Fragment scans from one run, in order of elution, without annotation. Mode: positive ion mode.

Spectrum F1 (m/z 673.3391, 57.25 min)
#m/z интенсивность
295.3173 172
298.3537 45
341.4226 31
342.0288 96
343.0164 79
615.7456 33
617.5300 55
655.0295 91
656.0960 999
656.7915 54

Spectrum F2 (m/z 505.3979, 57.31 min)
#m/z интенсивность
123.1543 63
137.1727 61
151.1531 78
207.2393 34
221.2151 36
225.2072 37
235.2405 37
239.1457 52
253.2984 40
266.3332 122
267.3248 90
295.3117 46
337.2873 47
347.3940 43
351.4304 57
365.4272 62
378.3834 35
379.4251 69
393.3062 88
407.4840 41
421.4935 75
435.3712 88
445.3581 43
446.3931 52
447.6656 83
449.5075 74
487.5632 999
488.5781 105

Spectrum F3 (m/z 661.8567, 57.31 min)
#m/z интенсивность
109.1008 42
493.2497 47
549.3127 574
550.3151 84
605.3749 999
606.3776 197

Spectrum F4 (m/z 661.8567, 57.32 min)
#m/z интенсивность
549.3619 100
550.4445 34
605.4518 999
606.4336 365
643.6777 192
644.7157 85

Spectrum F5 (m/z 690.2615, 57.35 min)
#m/z интенсивность
109.1267 41
110.8408 37
114.9395 38
184.0733 999
227.2003 89
231.1739 73
255.2345 49
259.1850 34
283.2618 77
294.6971 35
387.4346 37
471.2125 40
508.2835 36
549.4811 40
577.3408 112
578.3491 108
633.4107 155
634.4130 115
687.6440 40

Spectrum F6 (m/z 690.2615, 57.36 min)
#m/z интенсивность
184.0930 283
283.2896 48
304.0135 52
364.4055 107
365.3683 84
378.4149 76
407.4130 115
443.3745 59
549.6133 999
567.5458 58
577.1188 94
578.4281 137
601.8143 68
615.4581 45
618.5037 54
629.7408 92
630.8067 102
632.6940 125
633.5295 892
634.5334 775
644.8735 61
654.7844 119
655.7350 50
658.8867 61
671.7382 436
672.8063 711
673.6537 194
681.8137 56

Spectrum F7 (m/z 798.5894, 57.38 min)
#m/z интенсивность
184.0866 999
185.0493 125
186.1795 30
614.6014 30
657.6858 59
738.6191 125
739.6325 80
755.7120 46

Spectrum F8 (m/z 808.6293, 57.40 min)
#m/z интенсивность
184.0659 936
625.6147 200
653.6334 52
666.6573 51
667.6552 261
749.5873 999
750.6139 42
765.5493 33

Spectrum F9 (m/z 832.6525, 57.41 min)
#m/z интенсивность
184.0295 129
269.3149 71
309.3660 68
647.6146 167
649.6634 139
691.6483 207
734.5456 32
747.7357 41
772.6833 36
773.5562 999
774.6699 134
789.5013 184
814.8095 56

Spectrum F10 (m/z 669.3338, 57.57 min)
#m/z интенсивность
295.2770 999
340.0399 349
613.6725 45
650.5657 75
651.7767 337
652.4464 846

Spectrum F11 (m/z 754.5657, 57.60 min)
#m/z интенсивность
266.2672 39
267.3026 44
364.2998 853
365.2953 999
366.2620 460
389.3347 261
390.3416 541
391.3198 445
392.2846 69
613.6024 312
735.6437 55
736.6297 407

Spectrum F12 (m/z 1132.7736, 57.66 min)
#m/z интенсивность
262.3102 32
309.3363 38
610.7216 56
628.6674 739
646.6953 141
720.7814 56
721.7624 61
790.8815 96
808.8615 75
952.9810 182
970.7038 147
1114.9865 999

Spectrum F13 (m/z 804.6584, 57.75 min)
#m/z интенсивность
95.0852 34
124.9998 88
184.0736 999
185.0773 290
186.0781 242
187.0815 55

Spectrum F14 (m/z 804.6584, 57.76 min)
#m/z интенсивность
184.0143 97
186.1052 30
416.3286 31
417.2395 30
418.3271 46
444.3776 66
605.5573 47
619.5596 999
663.5600 473
745.5206 89
746.6188 180
761.5465 58
786.6808 64
787.7648 37

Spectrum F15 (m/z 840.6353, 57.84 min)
#m/z интенсивность
184.0481 808
185.0724 197
186.0831 65
655.6497 999
742.7050 33
781.5304 31

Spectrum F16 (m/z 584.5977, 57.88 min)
#m/z интенсивность
228.2375 32
256.2310 33
270.2760 38
284.3041 100
296.3530 434
299.3281 78
312.3599 44
408.4831 106
412.4630 47
440.4959 92
450.5374 70
452.5168 37
454.5005 177
466.5545 30
468.5178 191
482.5256 212
494.6818 31
496.5502 222
506.6094 35
510.5583 188
522.5909 52
524.5850 146
528.4117 53
538.5839 127
548.6519 55
566.6213 999
567.4547 51

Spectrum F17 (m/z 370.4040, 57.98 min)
#m/z интенсивность
352.4218 999
353.3718 113

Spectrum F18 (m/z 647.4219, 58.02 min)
#m/z интенсивность
423.1726 45
479.2346 312
535.2969 690
591.3603 999
647.4225 812

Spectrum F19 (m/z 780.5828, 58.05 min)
#m/z интенсивность
389.4028 210
390.3574 936
391.3166 999
392.2810 407
393.3160 33
639.6633 400
761.6898 74
762.6638 237

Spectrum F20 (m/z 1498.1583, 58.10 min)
#m/z интенсивность
587.4951 98
629.7504 342
630.8145 194
654.6056 144
734.9187 856
735.7932 999
736.7834 404
744.7471 107
746.7993 89
748.6544 127
751.4425 82
754.9420 165
762.9382 585
763.6791 841
764.6447 390
765.3342 180
770.7088 326
776.8860 124
777.7444 160
778.7366 110
795.8529 83
796.6776 192
919.4619 185
947.9130 132
956.9232 221
1213.4470 86
1269.1803 92
1439.5054 190

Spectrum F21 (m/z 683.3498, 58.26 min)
#m/z интенсивность
291.2581 166
309.2835 999
340.0475 284
370.4468 42
536.6609 35
537.5496 34
627.5357 141
664.5589 74
666.1600 932

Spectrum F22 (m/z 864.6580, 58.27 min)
#m/z интенсивность
184.0498 999
255.2030 381
283.2534 509
311.3113 567
679.6479 100

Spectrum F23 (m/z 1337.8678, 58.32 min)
#m/z интенсивность
424.2601 44
566.7069 134
629.7037 49
630.8030 329
648.6960 61
690.3362 70
770.5831 203
772.0530 146
772.7299 999
774.8016 37
786.9917 34
796.8063 117
797.8578 127
798.7634 127
800.5930 89
812.7169 59
820.7944 52
953.9922 34
954.8625 330
971.9860 136
972.9598 196
1014.1976 46
1019.9475 54
1116.9579 363
1134.8839 163
1174.2639 53
1176.0859 79
1320.0505 359

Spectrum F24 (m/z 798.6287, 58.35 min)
#m/z интенсивность
184.0479 999
185.0666 187
186.0622 36
657.6698 53
755.5907 112

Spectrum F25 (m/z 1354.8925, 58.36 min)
#m/z интенсивность
566.6213 166
567.6904 59
770.7928 32
786.5990 39
788.6989 999
789.7562 724

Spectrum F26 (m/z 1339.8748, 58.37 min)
#m/z интенсивность
312.2556 50
529.1949 40
552.6983 104
566.8157 35
568.5805 130
632.6933 100
768.5680 36
770.8176 45
772.6215 999
773.7202 334
774.7954 298
788.1389 178
788.7827 680
800.6127 99
852.8604 32
956.8519 59
971.0143 61
974.3496 53
1055.9423 33
1118.6841 105
1135.1664 80
1136.9880 142
1171.8425 71
1321.7045 277

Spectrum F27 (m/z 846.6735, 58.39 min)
#m/z интенсивность
184.0284 421
564.2935 38
605.5732 34
659.7142 46
660.6765 52
661.6531 475
705.6361 999
787.6202 139
788.6708 230
811.6984 31
828.7048 38

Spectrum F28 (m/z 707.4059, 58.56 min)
#m/z интенсивность
184.0367 52
322.0048 355
333.3633 275
351.3424 999
566.5805 43
688.8135 38
690.2889 561

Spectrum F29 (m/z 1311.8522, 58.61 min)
#m/z интенсивность
370.3667 35
566.8184 141
622.9612 33
701.2764 47
746.7332 999
772.7217 178
788.7429 539
872.8049 60
929.0676 53
942.1806 53
946.7881 35
1090.8651 204
1108.8782 90
1150.2004 53
1294.0352 99
1295.1484 76

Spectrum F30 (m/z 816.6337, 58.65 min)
#m/z интенсивность
184.0567 937
185.0876 254
186.1271 103
631.6072 999
675.5478 46
773.5297 73

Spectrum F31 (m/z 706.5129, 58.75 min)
#m/z интенсивность
151.1288 47
184.0983 494
266.1883 37
322.0116 172
349.9603 40
351.3830 999
371.0816 41
438.4671 36
454.1667 36
517.4078 82
532.5336 48
537.5778 54
563.4996 155
564.7821 138
565.5566 973
575.4270 36
590.6559 42
647.6218 144
648.9980 71
649.6418 50
650.5693 123
661.3303 176
662.2387 52
671.6107 42
686.9510 89
688.7211 257
689.6408 474
690.5153 515

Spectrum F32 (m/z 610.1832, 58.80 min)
#m/z интенсивность
147.0659 37
149.0451 180
167.0557 30
221.0848 331
239.0952 126
266.9994 110
281.0514 209
285.0099 301
299.0620 186
344.9770 53
355.0704 999
400.9853 175
415.0370 99
418.9958 67

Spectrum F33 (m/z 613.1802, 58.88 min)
#m/z интенсивность
149.0449 254
221.0846 342
222.0850 220
223.0814 178
239.0947 118
240.0954 124
264.2687 531
268.9955 83
281.0514 138
282.0516 181
283.0484 153
284.0493 91
285.0098 197
286.0100 245
287.0071 246
288.0074 131
299.0614 128
300.0624 144
301.0595 141
302.0612 90
355.0702 419
356.0709 859
357.0682 971
358.0682 999
402.9821 150
403.9829 167
417.0351 114
418.0347 146

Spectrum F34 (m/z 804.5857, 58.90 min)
#m/z интенсивность
387.3033 340
389.4200 62
390.3011 524
415.3433 215
416.3215 161
418.3445 999
444.3596 116
619.6295 95
663.6297 171
746.6383 33
786.6848 225

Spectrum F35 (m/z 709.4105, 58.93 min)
#m/z интенсивность
321.9736 267
322.9823 182
323.9409 328
333.3629 337
334.3333 178
335.4028 165
351.3162 988
352.3676 601
353.3453 674
452.4580 34
585.5805 33
652.5914 52
653.6155 248
663.6196 135
664.5790 309
689.9223 58
690.8220 132
691.7390 527
692.4198 999

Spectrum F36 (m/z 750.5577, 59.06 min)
#m/z интенсивность
184.1109 77
186.0952 35
361.4036 117
364.4247 254
387.2657 157
390.3153 461
606.8646 35
607.6257 352
608.6763 408
609.6558 999
630.6579 46
652.7625 89
663.0002 53
663.6460 564
664.6179 55
689.7573 48
692.0027 32
707.6507 120
732.6148 45
733.9684 49

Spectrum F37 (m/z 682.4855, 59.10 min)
#m/z интенсивность
411.3482 81
451.5345 42
549.5731 35
626.6825 122
647.9394 39
664.7450 151
665.5510 999
673.5815 119

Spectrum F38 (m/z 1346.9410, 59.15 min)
#m/z интенсивность
367.2161 33
553.4082 39
584.7394 75
603.5309 40
626.6360 49
638.8063 67
639.7927 215
640.8181 44
656.8035 245
657.7010 600
666.6210 36
685.4749 99
707.5544 48
762.7475 62
763.7156 60
818.8012 97
819.8989 104
860.2474 51
980.8333 133
981.8331 292
1056.2064 74
1143.8413 999
1144.5651 33
1161.7042 40
1184.9855 55

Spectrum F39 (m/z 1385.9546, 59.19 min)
#m/z интенсивность
388.2630 39
730.2631 30
802.7632 41
815.6356 61
873.2490 60
879.6852 39
1020.8976 999
1021.8920 497
1183.0634 684
1184.0615 259
1266.3032 45

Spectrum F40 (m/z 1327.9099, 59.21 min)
#m/z интенсивность
383.1239 33
439.2668 66
440.3074 79
495.2392 254
496.2263 276
497.3322 67
551.3179 176
552.3549 247
553.4072 102
607.4213 251
608.4124 369
609.4663 153
663.4366 543
664.4979 999
665.4596 579

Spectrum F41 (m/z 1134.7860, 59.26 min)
#m/z интенсивность
612.6493 56
630.6322 659
648.6700 121
792.6890 74
810.7308 48
954.7889 171
972.7156 98
1116.8289 999

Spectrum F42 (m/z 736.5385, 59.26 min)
#m/z интенсивность
124.9994 30
184.0734 999
185.0772 228
186.0780 83
266.2843 147
292.3005 54
294.3153 63
295.3178 43
495.2694 49
551.3303 87

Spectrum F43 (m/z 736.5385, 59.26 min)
#m/z интенсивность
184.1060 673
185.1314 171
186.1877 54
266.2990 94
283.2937 115
284.3525 78
295.3455 40
465.4389 69
551.6145 66
595.6357 52
607.4321 70
663.5146 999
693.7080 32
701.6133 42
718.7184 46
719.5477 58

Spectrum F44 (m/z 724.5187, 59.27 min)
#m/z интенсивность
311.3387 999
361.3305 77
364.2593 287
581.4556 37
663.5451 56
664.5393 49
665.4771 131
706.4401 94
707.5646 43

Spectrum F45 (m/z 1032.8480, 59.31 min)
#m/z интенсивность
352.5015 44
353.4488 36
370.4643 891
371.4580 999
372.4796 255

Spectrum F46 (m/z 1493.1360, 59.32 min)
#m/z интенсивность
605.5950 999
606.5858 799
746.5420 566
747.5984 466

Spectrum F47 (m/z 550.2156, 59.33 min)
#m/z интенсивность
95.0854 62
97.1009 32
109.1010 47
121.1011 37
123.1166 32
135.1170 32
147.0659 84
149.0450 447
167.0556 71
207.0329 123
209.0116 41
221.0846 999
225.0432 546
239.0951 369
264.2686 216
265.2719 224
281.0512 252
282.2803 38
283.2829 36
295.1031 162
299.0620 225
355.0700 82
369.1222 87

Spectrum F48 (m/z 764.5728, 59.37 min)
#m/z интенсивность
184.0954 999
185.1123 226
186.2126 53
361.2963 46
378.3699 65
387.3304 73
404.2916 198
482.2554 57
579.5288 658
584.6982 154
602.6100 46
663.6611 214
665.6194 36
721.7998 44
746.7413 82

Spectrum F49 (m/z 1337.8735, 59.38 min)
#m/z интенсивность
528.3225 81
630.7819 412
673.9622 222
708.3378 188
762.8467 98
766.6381 210
771.9022 60
851.9631 207
907.6989 291
955.0500 172
969.6179 444
972.0250 177
973.5979 217
999.7239 113
1004.8843 138
1007.8795 183
1115.9240 114
1116.9623 252
1134.9153 999
1142.3937 116
1157.8180 204
1224.9861 81
1319.9525 454

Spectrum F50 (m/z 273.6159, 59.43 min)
#m/z интенсивность
181.1665 109
217.1944 393
229.2288 254
232.2680 999
256.0776 820
257.3175 633

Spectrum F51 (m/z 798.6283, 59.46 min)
#m/z интенсивность
184.0441 999
655.6828 45
656.6787 161
657.6577 508

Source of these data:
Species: Homo sapiens
Mass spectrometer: LTQ Orbitrap Velos
Study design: Primary human microvascular endothelial cells were infected with icMERS-CoV or mock-treated, and lipids were profiled over a 0 to 48 h time course. The design compares infected cells with time-matched mock controls to capture the host lipidome response.
Sample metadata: method: lipidomics, positive mode, HSS T3 column, LTQ Orbitrap Velos; material: primary human microvascular endothelial cells; time: 24 h; treatment: mock infection; extract: MPLEx chloroform phase (lipids)
Data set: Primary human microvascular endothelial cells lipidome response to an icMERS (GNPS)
